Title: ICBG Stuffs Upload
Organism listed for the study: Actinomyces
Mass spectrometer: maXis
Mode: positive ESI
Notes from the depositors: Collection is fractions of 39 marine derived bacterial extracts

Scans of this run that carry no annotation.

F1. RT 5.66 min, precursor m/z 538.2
strong (>30%): 502.2 520.2 521.2 538.3
medium (5-30%): 200.1 201.1 241.0 248.0 399.5 484.2 503.2 503.3 504.2 522.3

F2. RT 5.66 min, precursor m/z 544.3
strong (>30%): 544.3
medium (5-30%): 51.3 211.8 226.0 256.1 330.0 339.6 360.9 368.5 368.9 386.5 392.9 395.5 507.3

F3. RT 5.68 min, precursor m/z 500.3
strong (>30%): 107.1 121.1 126.0 135.1 149.1 159.1 171.1 187.1 189.2 197.1 208.1 229.2 464.3 465.3

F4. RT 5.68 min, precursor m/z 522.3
strong (>30%): 66.6 148.0 149.0 298.2 329.5 331.6 376.5 403.6 462.8 486.3 487.3 488.3 504.3 505.3

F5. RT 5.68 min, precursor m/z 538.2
strong (>30%): 146.1 226.5 259.9 277.9 378.0 389.8 395.5 407.9 502.2 520.2 522.2 538.2
medium (5-30%): 187.1 475.2

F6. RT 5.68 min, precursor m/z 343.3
strong (>30%): 240.2
medium (5-30%): 63.7 104.1 104.6 105.0 109.1 129.8 136.9 164.3 183.2 231.9 241.2 246.9 299.9

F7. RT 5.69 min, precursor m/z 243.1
strong (>30%): 72.7 95.1 112.5 123.1 130.1 156.1 200.1 201.1 212.9 232.9
medium (5-30%): 196.5 199.1 206.9 209.9

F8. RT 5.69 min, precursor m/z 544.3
strong (>30%): 151.0 339.5 461.8 544.3
medium (5-30%): 90.0 141.2 170.0 293.9 312.5 313.3 321.9 409.3 427.7 454.0

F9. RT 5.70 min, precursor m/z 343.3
strong (>30%): 240.2
medium (5-30%): 58.0 72.5 104.1 109.1 158.9 174.9 208.1 241.2 260.9 262.9 275.4 300.9 340.8

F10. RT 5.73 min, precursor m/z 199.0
strong (>30%): 139.0 141.0 157.0 159.0
medium (5-30%): 53.8 60.2 73.2 78.5 138.8 160.0 164.0 167.1 175.0 183.0

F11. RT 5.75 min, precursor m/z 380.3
strong (>30%): 208.2 268.2
medium (5-30%): 95.1 120.1 121.1 134.9 209.0 209.2 227.1 265.5 292.2 333.9 355.9 380.3

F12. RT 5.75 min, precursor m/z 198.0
strong (>30%): 106.2 114.7 121.0 132.0 139.0 157.0 159.0 175.0 177.0
medium (5-30%): 89.6 122.8 122.9 148.9 157.0

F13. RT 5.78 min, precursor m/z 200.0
strong (>30%): 102.0 117.0 121.0 139.0 141.0 145.0 147.1 155.9 157.0 159.0 173.9 175.0 175.0 177.0

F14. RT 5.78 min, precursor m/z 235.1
strong (>30%): 120.1 121.0 121.9 130.1 130.9 135.9 139.0 153.1 160.9 198.9 210.9 217.0 234.9 234.9

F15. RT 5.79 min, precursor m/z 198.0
strong (>30%): 68.4 135.0 139.0 140.9 157.0 175.0 176.0 195.0
medium (5-30%): 86.4 121.0 122.9 151.1 169.1 177.0

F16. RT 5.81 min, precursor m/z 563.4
strong (>30%): 231.7 563.4
medium (5-30%): 296.1 320.2 350.9 356.8 362.5 369.4 394.8 439.3 445.0 506.4 561.3 563.4

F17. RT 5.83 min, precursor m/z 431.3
strong (>30%): 431.3
medium (5-30%): 151.1 185.1 198.2 207.1 243.7 252.1 261.2 268.9 332.9 356.2 375.5 387.4 431.2

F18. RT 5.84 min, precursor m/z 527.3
strong (>30%): 431.3 432.3
medium (5-30%): 79.5 239.1 311.1 359.9 379.3 401.9 432.3 449.3 453.8 456.2 456.7 483.3

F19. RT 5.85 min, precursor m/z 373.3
strong (>30%): 105.1 119.1 133.1 145.1 159.1 185.1 186.1 199.1 213.2 225.2 227.2 239.2 273.2 355.3

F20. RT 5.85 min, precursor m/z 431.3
strong (>30%): 431.3
medium (5-30%): 83.0 107.1 116.0 194.1 230.9 243.9 245.0 317.9 355.3 357.2 360.2 375.2 390.9

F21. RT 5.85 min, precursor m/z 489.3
strong (>30%): 333.2 489.3
medium (5-30%): 83.6 109.1 129.1 137.0 170.0 195.1 223.1 237.1 253.1 273.0 411.3 438.6

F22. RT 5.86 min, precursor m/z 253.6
strong (>30%): 103.1 128.0 129.0 134.9 140.9 171.0 171.0 171.1 181.6 189.0 207.0 211.0 213.0 234.9

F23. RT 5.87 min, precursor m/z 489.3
strong (>30%): 489.3
medium (5-30%): 111.0 171.0 183.1 192.0 200.8 241.1 247.6 333.2 334.2 392.8 428.9 444.3 446.9

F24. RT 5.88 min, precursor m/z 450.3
strong (>30%): 119.1 131.1 145.1 158.1 173.1 175.1 201.2 213.2 215.2 225.2 229.2 254.2 321.3 339.3

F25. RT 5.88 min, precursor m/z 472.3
strong (>30%): 472.3
medium (5-30%): 199.5 231.6 237.1 245.1 297.9 336.9 339.9 362.9 392.8 396.3 412.4 424.1 455.3

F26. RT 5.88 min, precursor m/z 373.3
strong (>30%): 111.0 123.0 130.3 140.0 141.0 143.0 159.1 186.1 227.2 237.1 239.2 275.9 318.9 355.9

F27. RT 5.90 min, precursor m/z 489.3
strong (>30%): 292.6 337.1 395.9 410.8 428.9 432.9 489.3
medium (5-30%): 136.0 291.8 334.9 358.9 374.8 401.2 411.2

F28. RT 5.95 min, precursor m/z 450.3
strong (>30%): 133.1 145.1 158.1 159.1 197.1 199.1 211.2 213.2 215.2 227.2 229.2 321.3 339.3 414.3

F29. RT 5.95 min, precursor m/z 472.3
strong (>30%): 397.3 472.3
medium (5-30%): 118.5 150.6 177.0 215.2 264.9 329.9 397.6 398.3 414.3 421.9 454.3 454.4

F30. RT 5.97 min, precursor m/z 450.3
strong (>30%): 121.1 133.1 135.1 147.1 159.1 161.1 169.1 211.1 213.2 215.2 243.2 321.3 339.3 414.3

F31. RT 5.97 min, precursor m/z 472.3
strong (>30%): 397.3 472.3
medium (5-30%): 65.0 66.6 124.1 133.1 213.2 323.3 339.5 360.8 430.3 454.3 455.3 472.4

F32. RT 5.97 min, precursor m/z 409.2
strong (>30%): 409.2
medium (5-30%): 90.4 131.0 206.6 225.2 249.2 249.3 289.9 314.9 345.9 352.9 369.3 404.7 408.8

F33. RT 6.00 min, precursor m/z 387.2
strong (>30%): 105.1 106.1
medium (5-30%): 62.6 70.9 79.9 91.1 93.1 99.0 103.1 119.0 121.1 122.1 213.9 292.9

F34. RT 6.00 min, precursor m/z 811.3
strong (>30%): 425.1 426.1
medium (5-30%): 426.2 427.1
weak (<5%): 86.2 116.2 285.7 293.3 400.7 424.9 457.8 528.8 638.8 641.7

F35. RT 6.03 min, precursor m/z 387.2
strong (>30%): 105.1
medium (5-30%): 55.7 65.9 119.1 120.1 121.1 153.1 209.0 266.9 274.9 292.9 315.9 318.9 371.0

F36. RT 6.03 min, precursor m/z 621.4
strong (>30%): 409.2 621.4
medium (5-30%): 191.1 210.1 220.9 270.9 307.0 410.2 426.1 493.3 508.1 532.2 574.4 621.5

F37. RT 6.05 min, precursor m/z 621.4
strong (>30%): 621.4
medium (5-30%): 116.2 289.1 336.9 351.2 352.9 409.2 410.2 411.2 497.1 536.7 543.3 619.5 621.0

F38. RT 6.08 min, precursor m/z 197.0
strong (>30%): 92.0 113.0 120.9 124.7 139.0 144.9 157.0 158.0 159.0 160.9 168.0 168.1 175.0 185.1

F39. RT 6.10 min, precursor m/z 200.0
strong (>30%): 92.9 102.6 121.0 122.6 139.0 140.6 141.0 149.0 157.0 157.0 159.0 166.6 175.0 177.0

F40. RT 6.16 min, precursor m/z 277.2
strong (>30%): 115.3 134.9 135.1 155.1 186.4 191.9 198.9 199.9 216.9 234.9 235.9 237.0 247.9 274.9

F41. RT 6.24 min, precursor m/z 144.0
strong (>30%): 104.0 122.0

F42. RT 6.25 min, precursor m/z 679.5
strong (>30%): 679.5
medium (5-30%): 191.3 215.1 281.0 350.9 401.5 459.1 485.8 540.8 578.2 663.1 668.7 679.2 679.5

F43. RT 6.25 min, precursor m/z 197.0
strong (>30%): 93.4 101.9 116.9 134.9 139.0 157.0 157.0 159.0 168.1 174.8 175.0 177.0 178.9 193.0

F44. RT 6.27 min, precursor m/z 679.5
strong (>30%): 679.5
medium (5-30%): 135.1 315.9 316.2 347.4 376.5 476.8 519.8 538.5 563.2 576.1 596.8 615.4 637.3

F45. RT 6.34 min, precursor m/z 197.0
strong (>30%): 115.1 139.0 141.0 142.0 143.2 157.0 159.0 172.9 175.0 175.0 175.0 176.0 177.0
medium (5-30%): 183.1

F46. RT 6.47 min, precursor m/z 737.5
strong (>30%): 277.2 406.8 448.8 486.8 547.3 575.9 625.4 628.7 650.5 654.5 734.0 737.5
medium (5-30%): 336.9 665.5

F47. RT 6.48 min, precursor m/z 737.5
strong (>30%): 135.0 209.9 267.1 296.1 400.7 458.7 486.8 495.3 508.7 654.0 717.4 737.2 737.5 737.6

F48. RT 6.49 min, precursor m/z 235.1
strong (>30%): 142.5 174.1 180.9 182.9 183.4 183.9 198.9 232.9
medium (5-30%): 121.9 135.3 191.9 197.0

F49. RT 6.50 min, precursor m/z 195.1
strong (>30%): 86.1 90.4 93.0 95.1 117.0 120.9 121.0 137.1 139.0 149.1 155.0 165.1 167.1 175.0

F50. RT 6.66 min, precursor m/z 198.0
strong (>30%): 99.9 116.5 116.9 130.8 138.9 151.0 157.0 159.0 175.0
medium (5-30%): 119.1 121.0 123.0 141.0 181.2

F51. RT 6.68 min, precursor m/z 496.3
strong (>30%): 104.1 125.0 184.1
medium (5-30%): 73.6 91.9 135.1 151.6 155.0 185.1 227.0 290.9 294.8 313.3 338.8

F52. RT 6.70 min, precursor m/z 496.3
strong (>30%): 104.1 184.1
medium (5-30%): 71.9 99.0 137.1 159.0 185.1 205.1 208.1 268.2 282.9 314.3 318.9 349.2

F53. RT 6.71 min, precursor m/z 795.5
strong (>30%): 366.1 479.4 516.8 795.5
medium (5-30%): 226.9 317.2 365.2 368.0 389.6 537.3 594.8 635.8 667.1 704.6

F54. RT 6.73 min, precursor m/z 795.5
strong (>30%): 102.1 112.2 341.9 357.0 466.8 491.0 593.2 607.7 616.7 665.2 668.9 671.7 684.7 795.5

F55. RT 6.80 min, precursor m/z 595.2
strong (>30%): 218.1 253.1 566.9 595.2
medium (5-30%): 133.1 179.1 184.1 196.0 321.2 361.2 384.1 406.8 593.3 595.4

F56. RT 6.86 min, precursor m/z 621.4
strong (>30%): 151.5 220.9 284.1 287.1 320.5 392.8 426.8 438.8 469.4 503.3 573.4 585.0 591.4 621.4

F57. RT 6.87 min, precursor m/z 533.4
strong (>30%): 184.1 366.9 533.4
medium (5-30%): 91.0 172.0 222.9 282.2 326.9 331.9 389.9 394.8 423.2 473.3 529.1

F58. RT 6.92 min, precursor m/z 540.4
strong (>30%): 283.3 340.3
medium (5-30%): 45.3 96.1 102.1 123.1 247.9 284.3 299.9 324.2 341.3 342.9 352.9 386.5

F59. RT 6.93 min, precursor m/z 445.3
strong (>30%): 108.0 109.1 134.9 291.1 296.4 398.8 423.1 445.3
medium (5-30%): 117.3 265.0 300.9 364.2 364.9 392.2

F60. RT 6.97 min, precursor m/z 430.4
strong (>30%): 65.1 78.8 107.6 120.7 138.1 149.0 217.9 261.1 277.0 310.9 311.3 311.7 312.3 320.2
